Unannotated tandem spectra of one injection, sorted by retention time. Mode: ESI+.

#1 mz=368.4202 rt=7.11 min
109.090:6 123.116:6 132.101:6 147.108:5 199.039:7 237.043:6 307.154:6 366.793:8 368.424:100

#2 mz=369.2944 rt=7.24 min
116.072:32 121.100:16 180.185:22 202.120:24 211.960:25 265.119:21 365.105:21 367.250:17 367.686:16 369.295:100

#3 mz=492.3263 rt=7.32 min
133.084:5 163.147:6 171.137:5 177.109:5 254.142:8 255.234:10 281.244:5 283.263:100 284.267:18 329.238:6

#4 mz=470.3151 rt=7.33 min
109.100:20 151.096:11 188.103:26 239.240:28 283.263:100 284.265:22 320.191:14 327.285:10 413.267:11 470.312:23

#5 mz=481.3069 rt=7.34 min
87.045:3 89.059:16 102.066:2 133.084:8 283.187:3 283.263:56 284.266:13 341.194:2 473.923:2 481.307:100

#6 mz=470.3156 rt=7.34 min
81.068:6 89.060:13 133.079:6 188.102:5 211.115:6 239.234:7 283.264:100 284.262:19 421.248:6 470.315:20

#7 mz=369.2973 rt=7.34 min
121.100:9 133.087:13 151.033:10 185.863:12 213.869:9 216.182:8 285.254:9 309.323:12 355.064:8 369.295:100

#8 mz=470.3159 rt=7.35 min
87.043:8 166.089:18 188.108:6 232.124:6 239.233:7 283.263:100 327.293:8 397.258:8 468.273:8 470.314:22

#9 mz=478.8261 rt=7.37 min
83.084:13 98.101:12 133.086:39 177.112:16 212.213:12 255.236:100 256.234:31 283.183:13 283.263:94 284.272:18

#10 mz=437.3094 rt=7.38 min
83.008:8 98.985:32 105.070:9 133.085:12 151.154:7 279.207:9 283.262:100 284.265:20 337.816:7 377.247:7

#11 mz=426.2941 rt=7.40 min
89.057:60 96.086:72 107.087:79 129.066:72 233.127:57 237.130:68 283.262:100 320.246:55 322.305:96 424.349:47

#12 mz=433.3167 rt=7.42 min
98.983:35 123.042:6 255.234:100 256.232:22 283.265:14 295.266:7 347.223:7 355.279:7 417.331:6 433.313:6

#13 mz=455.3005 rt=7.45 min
83.086:9 102.065:9 178.943:7 194.089:12 207.958:7 353.837:6 394.364:9 395.181:7 453.322:6 455.300:100

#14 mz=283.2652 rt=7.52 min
116.106:4 125.128:2 137.130:3 153.124:3 166.162:3 241.844:2 242.286:5 245.020:2 283.266:100

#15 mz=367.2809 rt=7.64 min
103.054:9 105.066:12 174.214:8 187.946:10 212.145:7 228.189:16 243.177:11 257.197:7 365.177:10 367.285:100

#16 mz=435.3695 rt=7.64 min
81.068:9 98.983:100 116.992:15 124.988:12 138.988:9 267.175:17 283.261:36 377.270:19 415.201:8 433.297:9

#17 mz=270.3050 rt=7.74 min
85.102:100 100.119:35 102.089:31 111.117:42 234.226:37 257.116:42

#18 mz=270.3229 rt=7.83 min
85.104:73 123.062:100 207.206:47 268.242:50

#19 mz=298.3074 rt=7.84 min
81.067:7 84.078:6 95.084:7 233.892:6 238.247:5 256.263:100 257.268:18 258.271:16 285.025:5 296.296:6

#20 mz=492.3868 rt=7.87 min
89.057:23 133.083:26 144.084:11 171.134:8 297.277:19 298.271:8 311.253:11 311.295:100 312.300:11 459.280:7

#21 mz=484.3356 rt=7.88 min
98.106:9 99.078:9 115.110:8 141.912:11 203.112:9 232.143:10 263.867:9 311.293:100 312.300:10 340.717:10

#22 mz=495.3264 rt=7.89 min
87.044:9 89.061:13 98.983:6 133.085:16 155.096:6 177.109:18 311.294:100 312.297:23 317.322:6 495.321:94

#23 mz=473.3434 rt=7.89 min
87.040:6 89.059:7 95.084:10 133.084:30 177.110:7 227.196:8 267.274:7 311.295:100 312.295:18 471.330:13

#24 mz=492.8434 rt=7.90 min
89.056:9 98.982:17 131.069:7 133.084:29 166.089:10 177.109:13 283.260:8 311.293:100 312.293:9 312.324:8

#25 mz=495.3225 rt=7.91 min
89.058:7 98.986:6 133.084:11 177.075:3 221.137:8 272.103:5 291.211:4 311.294:53 312.297:9 495.324:100

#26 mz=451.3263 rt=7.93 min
89.058:14 95.084:7 133.086:20 134.089:8 177.111:16 221.231:9 311.293:100 312.295:26 333.190:9 449.206:13

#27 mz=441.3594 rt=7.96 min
135.118:68 155.012:52 266.248:59 267.275:75 311.282:57 311.311:71 351.220:63 421.246:70 438.511:100 439.515:88

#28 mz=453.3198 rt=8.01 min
81.071:3 98.978:4 128.966:3 174.922:2 181.933:2 217.192:2 282.815:2 311.298:2 451.320:3 453.317:100

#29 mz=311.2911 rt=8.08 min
87.081:2 97.100:2 121.098:2 138.132:1 150.084:2 248.248:2 264.884:2 270.281:4 309.316:1 311.295:100

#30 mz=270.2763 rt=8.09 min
96.205:6 121.098:5 160.527:5 270.279:100

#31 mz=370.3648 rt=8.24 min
141.071:6 239.177:4 266.996:8 268.981:4 285.008:11 311.301:4 352.357:42 353.358:7 355.073:11 368.426:100

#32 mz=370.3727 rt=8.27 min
81.072:4 89.896:4 248.987:4 281.055:3 311.297:4 328.165:4 352.355:30 353.361:15 355.074:6 368.425:100

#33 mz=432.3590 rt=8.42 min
98.983:100 116.993:5 119.084:4 151.076:10 191.108:16 197.010:8 213.000:4 414.350:8 429.371:4 432.354:11

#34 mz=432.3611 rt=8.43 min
98.983:100 121.101:6 151.073:10 152.084:11 191.108:12 193.083:9 267.171:17 373.086:6 399.383:8 430.292:7

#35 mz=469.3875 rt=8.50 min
114.055:4 210.142:4 349.241:4 411.314:4 423.317:4 466.533:22 467.333:92 467.377:13 467.538:18 469.387:100

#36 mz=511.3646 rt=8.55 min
117.089:5 166.128:5 175.138:5 233.179:6 254.248:5 283.171:5 341.102:5 508.552:44 509.543:10 511.362:100

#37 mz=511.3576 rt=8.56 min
227.197:13 256.259:11 285.300:16 311.301:17 508.545:33 509.329:18 509.378:13 509.514:8 509.553:8 511.364:100

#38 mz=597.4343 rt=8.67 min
81.030:1 115.111:1 117.093:2 173.154:1 214.155:1 291.211:1 310.311:1 311.293:1 595.401:1 597.434:100

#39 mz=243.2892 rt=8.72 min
85.100:73 123.088:17 142.160:11 238.928:12 243.287:100

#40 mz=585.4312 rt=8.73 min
101.057:8 156.013:8 291.211:7 304.723:7 327.703:9 345.370:9 371.221:8 582.358:11 582.478:12 585.435:100

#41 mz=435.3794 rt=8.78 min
98.984:100 116.995:14 165.085:2 196.972:2 199.987:2 214.014:2 229.004:4 267.173:9 281.106:2 433.300:3

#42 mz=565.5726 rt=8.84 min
81.031:9 282.278:83 283.279:10 299.300:17 300.311:10 309.324:19 310.309:79 311.313:14 327.339:11 565.572:100

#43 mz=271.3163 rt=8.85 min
83.084:56 85.102:100 93.068:51 208.910:40 229.231:49 231.867:54 239.090:60

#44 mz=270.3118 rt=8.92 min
128.080:6 141.128:6 242.153:5 270.313:100

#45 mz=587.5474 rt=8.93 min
108.085:6 117.091:7 185.164:7 221.151:7 227.200:9 243.940:7 291.198:7 584.564:6 585.425:7 587.548:100

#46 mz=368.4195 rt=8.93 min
87.043:74 91.056:63 100.075:100 109.099:77 137.133:89 139.145:71 161.131:77 163.153:63 179.069:91 285.006:54

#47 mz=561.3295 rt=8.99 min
281.296:11 282.279:100 283.282:4 299.308:20 309.330:15 310.310:93 311.314:4 327.334:12 559.386:9 561.325:8

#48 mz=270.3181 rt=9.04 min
85.100:5 184.162:5 270.314:100

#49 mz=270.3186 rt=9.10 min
125.075:4 229.180:3 270.316:100

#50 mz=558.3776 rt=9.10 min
87.042:59 117.086:55 124.087:100 186.120:54 262.707:62 335.309:57 390.959:48 515.321:51 555.417:55 556.386:71

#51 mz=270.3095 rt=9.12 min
85.096:7 99.115:4 100.121:7 141.892:3 195.106:6 270.312:100

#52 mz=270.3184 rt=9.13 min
85.101:64 156.006:70 211.092:88 225.115:100

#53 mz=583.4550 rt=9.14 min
101.062:10 182.099:10 217.095:12 233.172:22 274.696:11 296.256:15 316.170:10 580.552:16 581.453:16 583.457:100

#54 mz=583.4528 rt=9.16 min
97.101:3 280.262:5 283.264:4 523.440:4 545.490:5 563.552:5 581.331:4 581.383:5 581.439:100 583.456:66

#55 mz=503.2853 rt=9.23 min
165.087:7 264.174:6 294.203:8 324.193:8 400.247:9 411.303:8 457.266:10 501.363:16 501.735:7 503.280:100

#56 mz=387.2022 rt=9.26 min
112.119:9 139.146:8 157.116:10 223.059:11 265.256:6 341.181:6 384.275:8 385.255:17 385.301:16 387.196:100

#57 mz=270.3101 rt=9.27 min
85.100:77 100.073:57 122.102:63 127.146:80 149.088:77 223.132:100 254.249:87

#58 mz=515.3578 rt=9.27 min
119.083:6 157.123:7 209.155:7 227.200:24 228.206:9 312.288:6 459.562:10 512.511:25 513.185:7 515.358:100

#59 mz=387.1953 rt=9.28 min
147.117:7 180.095:14 254.192:7 295.197:7 339.345:10 385.147:7 385.260:14 385.285:12 385.332:7 387.198:100

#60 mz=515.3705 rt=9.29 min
87.045:53 97.099:34 171.133:39 199.176:56 224.235:46 227.200:100 256.255:39 266.280:40 274.289:49 331.059:37

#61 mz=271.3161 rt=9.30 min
85.103:48 95.086:18 135.114:14 167.185:10 169.116:9 211.201:9 236.173:12 271.318:100

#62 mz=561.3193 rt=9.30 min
83.087:8 124.086:39 282.280:47 299.305:21 310.313:28 515.317:11 516.314:9 559.381:96 559.518:15 561.324:100

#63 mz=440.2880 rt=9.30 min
100.989:13 145.086:3 189.103:3 203.124:3 239.147:5 297.248:4 395.255:5 409.756:3 438.229:7 438.505:100

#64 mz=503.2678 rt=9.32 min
166.089:88 201.102:58 373.076:86 446.716:79 457.271:70 479.348:100 500.362:49 500.523:51 501.313:88 501.375:93

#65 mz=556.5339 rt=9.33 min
87.043:80 115.075:56 203.127:49 270.279:72 372.230:43 520.509:43 538.481:45 538.515:60 539.529:100 554.419:52

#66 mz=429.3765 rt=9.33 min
90.973:9 159.084:13 165.091:27 167.067:23 177.054:10 219.142:12 221.219:9 275.184:10 427.306:100 429.372:54

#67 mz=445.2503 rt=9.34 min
117.089:19 139.074:11 167.064:12 199.069:11 311.305:14 399.242:14 400.237:14 443.203:12 443.291:24 443.336:100

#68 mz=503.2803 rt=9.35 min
215.177:6 248.173:6 285.132:6 455.447:6 457.277:8 484.360:5 501.338:16 501.373:11 501.423:6 503.278:100

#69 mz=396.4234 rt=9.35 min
121.101:81 155.081:71 195.123:42 200.201:37 202.887:52 228.228:46 239.149:46 300.174:65 369.160:52 394.428:100

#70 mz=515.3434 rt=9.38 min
256.262:100 283.257:90 290.841:59 392.755:57 411.275:47 469.319:57 473.275:77 499.441:51 513.335:86 513.507:78

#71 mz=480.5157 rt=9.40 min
87.042:58 98.985:100 183.065:30 226.225:39 257.259:32 267.171:26 356.814:63 418.371:28 435.355:57 465.341:25

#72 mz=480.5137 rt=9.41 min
89.057:5 98.982:9 184.086:6 228.235:5 240.262:5 256.264:9 312.331:5 461.408:10 478.389:6 480.518:100

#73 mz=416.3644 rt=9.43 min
80.949:17 113.134:9 119.084:15 150.070:23 151.074:88 152.087:11 177.091:14 191.108:48 205.130:11 416.366:100

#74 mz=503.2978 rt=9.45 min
215.157:33 295.195:38 311.291:33 313.095:56 437.181:27 457.260:30 457.289:73 500.513:28 500.985:28 501.369:100

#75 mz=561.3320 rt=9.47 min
262.250:10 264.270:23 265.275:9 281.296:9 282.281:32 310.310:23 544.506:18 545.526:9 559.384:100 561.324:98

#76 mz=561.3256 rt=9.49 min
124.083:13 251.189:9 264.264:15 282.279:21 515.323:8 516.324:10 544.514:11 559.379:100 559.528:13 561.323:51

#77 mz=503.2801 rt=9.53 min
87.045:8 183.064:10 214.131:8 218.157:8 219.155:10 295.154:9 385.220:11 498.686:11 501.386:9 503.283:100

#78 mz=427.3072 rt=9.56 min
81.071:8 95.081:6 141.123:7 144.097:9 151.152:7 239.143:6 369.244:9 387.324:7 408.411:8 427.307:100

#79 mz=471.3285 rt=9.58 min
224.170:8 267.182:3 353.256:5 452.387:7 468.300:4 469.316:3 471.329:100

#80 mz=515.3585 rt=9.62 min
224.145:17 256.262:10 274.270:14 283.128:8 416.233:10 419.974:10 469.256:11 513.360:11 513.525:9 515.358:100

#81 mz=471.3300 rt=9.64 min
95.082:4 238.064:4 351.203:5 384.001:4 451.361:6 468.352:6 468.468:4 468.531:4 469.312:5 471.329:100

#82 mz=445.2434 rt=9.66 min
109.103:4 119.090:7 135.119:5 166.093:4 206.108:4 318.995:6 399.236:15 443.286:13 443.344:11 445.242:100

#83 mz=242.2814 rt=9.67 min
85.082:3 85.101:13 199.224:3 200.137:4 242.285:100

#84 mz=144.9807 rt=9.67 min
118.063:6 121.965:100 131.964:19 144.984:13

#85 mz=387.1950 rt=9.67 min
89.057:6 123.040:7 131.066:6 319.069:5 341.085:6 341.194:15 343.192:4 385.256:23 385.302:5 387.197:100

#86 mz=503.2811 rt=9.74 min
221.132:7 255.166:7 290.998:8 301.945:8 353.210:7 455.653:8 457.274:7 500.356:7 501.358:9 503.285:100

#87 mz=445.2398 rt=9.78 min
139.063:5 261.017:7 294.183:6 302.287:4 345.196:6 399.232:7 400.266:11 443.295:27 443.339:11 445.242:100

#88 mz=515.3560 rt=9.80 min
256.260:6 257.266:8 399.892:12 429.272:8 449.090:7 460.799:8 490.967:8 512.510:19 513.352:14 515.356:100

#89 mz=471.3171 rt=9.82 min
98.984:64 137.130:76 236.214:97 427.271:61 427.337:88 451.368:100 468.353:67 468.944:88 469.309:82 469.376:70

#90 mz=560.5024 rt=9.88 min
129.093:15 133.081:13 267.173:16 310.322:13 385.316:11 467.014:12 515.318:19 521.988:11 558.428:9 560.507:100

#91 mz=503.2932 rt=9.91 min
144.057:52 241.103:50 264.142:40 377.191:56 415.225:67 455.332:60 457.274:100 462.976:65 501.005:56 501.347:85

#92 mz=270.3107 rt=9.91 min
85.100:8 160.196:5 235.164:4 270.314:100

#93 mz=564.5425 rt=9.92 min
264.269:24 265.274:7 282.279:19 309.325:7 515.323:10 516.317:13 546.525:15 547.546:7 561.327:100 562.327:31

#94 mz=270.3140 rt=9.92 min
269.222:2 270.282:12 270.314:100

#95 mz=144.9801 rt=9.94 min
121.965:100 122.971:3 131.963:18 144.984:22

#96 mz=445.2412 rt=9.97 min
183.064:6 208.071:5 208.919:8 331.303:5 354.225:5 399.229:23 443.128:5 443.297:14 443.352:8 445.239:100

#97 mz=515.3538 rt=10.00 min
274.276:5 283.282:7 431.348:5 451.457:4 451.654:8 469.313:4 470.315:3 513.350:7 513.513:10 515.351:100

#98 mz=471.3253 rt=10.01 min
107.085:78 131.155:69 162.994:67 241.073:83 333.005:69 336.985:83 355.180:72 428.969:81 468.313:72 468.406:100

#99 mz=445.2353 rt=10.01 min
199.067:4 216.930:7 360.228:6 395.284:4 399.232:5 400.234:4 442.363:6 443.299:10 443.347:9 445.242:100

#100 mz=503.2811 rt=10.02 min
231.120:4 245.022:4 302.862:4 376.996:8 437.209:5 458.279:4 486.417:5 497.550:4 501.348:13 503.281:100

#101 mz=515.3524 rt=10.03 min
147.005:5 176.962:6 228.212:6 354.244:6 379.783:5 396.936:5 446.311:5 512.501:6 513.341:9 515.356:100

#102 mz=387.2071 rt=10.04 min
80.947:18 341.188:28 342.198:15 372.231:14 385.258:100 385.295:10

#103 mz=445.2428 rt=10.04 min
80.951:7 107.966:7 252.187:6 399.237:14 426.327:6 427.219:9 427.371:9 443.301:16 443.329:21 445.239:100

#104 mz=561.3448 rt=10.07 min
127.865:7 457.269:8 497.331:7 501.171:7 515.323:10 515.369:7 516.322:10 521.006:8 559.382:100 559.514:30

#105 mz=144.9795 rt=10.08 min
100.109:3 121.966:100 122.044:3 131.961:14 144.980:34

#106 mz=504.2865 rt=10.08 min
175.128:25 353.224:32 357.193:18 437.177:28 437.242:23 457.277:57 458.274:20 502.326:21 502.368:24 504.286:100

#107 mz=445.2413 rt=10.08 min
80.936:7 111.014:5 216.916:6 326.961:8 375.086:5 399.237:17 443.192:6 443.245:8 443.300:14 445.243:100

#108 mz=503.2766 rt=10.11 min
239.131:4 415.230:9 436.986:6 457.275:25 459.122:6 459.420:6 475.288:5 501.320:5 501.385:10 503.282:100

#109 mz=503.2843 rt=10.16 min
90.976:4 133.088:6 149.114:8 158.192:4 433.080:5 500.350:6 500.389:4 500.510:4 501.378:4 503.281:100

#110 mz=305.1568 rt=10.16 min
80.946:5 236.991:5 303.131:10 303.315:7 305.157:100

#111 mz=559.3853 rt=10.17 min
87.044:3 117.089:4 219.062:4 243.286:6 490.351:5 515.315:5 516.333:4 533.159:4 557.370:6 559.384:100

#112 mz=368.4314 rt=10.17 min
175.036:3 199.127:3 255.206:3 325.363:4 334.145:4 366.338:3 366.376:4 368.426:100

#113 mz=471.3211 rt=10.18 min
87.055:82 127.026:68 259.087:43 404.189:79 405.195:50 468.541:45 468.992:43 469.208:52 469.289:100 469.418:50

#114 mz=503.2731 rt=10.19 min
169.079:18 281.076:18 292.341:22 311.269:19 341.192:20 355.228:17 399.247:26 457.277:100 458.276:29 501.330:46

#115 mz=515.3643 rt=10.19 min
82.944:6 145.101:4 171.134:4 228.238:5 232.131:6 430.981:4 445.157:4 512.478:5 513.334:12 515.358:100

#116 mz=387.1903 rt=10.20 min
82.945:29 177.157:41 237.043:39 321.168:22 341.189:82 347.040:53 371.221:39 385.227:19 385.256:100

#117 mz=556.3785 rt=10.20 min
87.043:96 117.091:43 128.060:30 174.937:30 203.052:36 239.200:32 296.161:44 553.358:38 553.840:39 554.425:100

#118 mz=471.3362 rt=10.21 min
177.115:37 203.182:50 204.974:45 211.145:41 385.215:43 401.003:80 454.308:39 468.347:100 468.449:30

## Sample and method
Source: Homo sapiens
Acquired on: maXis
Preparation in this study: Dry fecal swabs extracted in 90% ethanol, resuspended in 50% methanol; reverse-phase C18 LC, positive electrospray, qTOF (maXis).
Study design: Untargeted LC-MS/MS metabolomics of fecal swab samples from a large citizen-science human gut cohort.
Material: feces
Clinical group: healthy
Extract: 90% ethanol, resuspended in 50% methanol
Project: AmericanGut3K dataset
Tags: Fecal
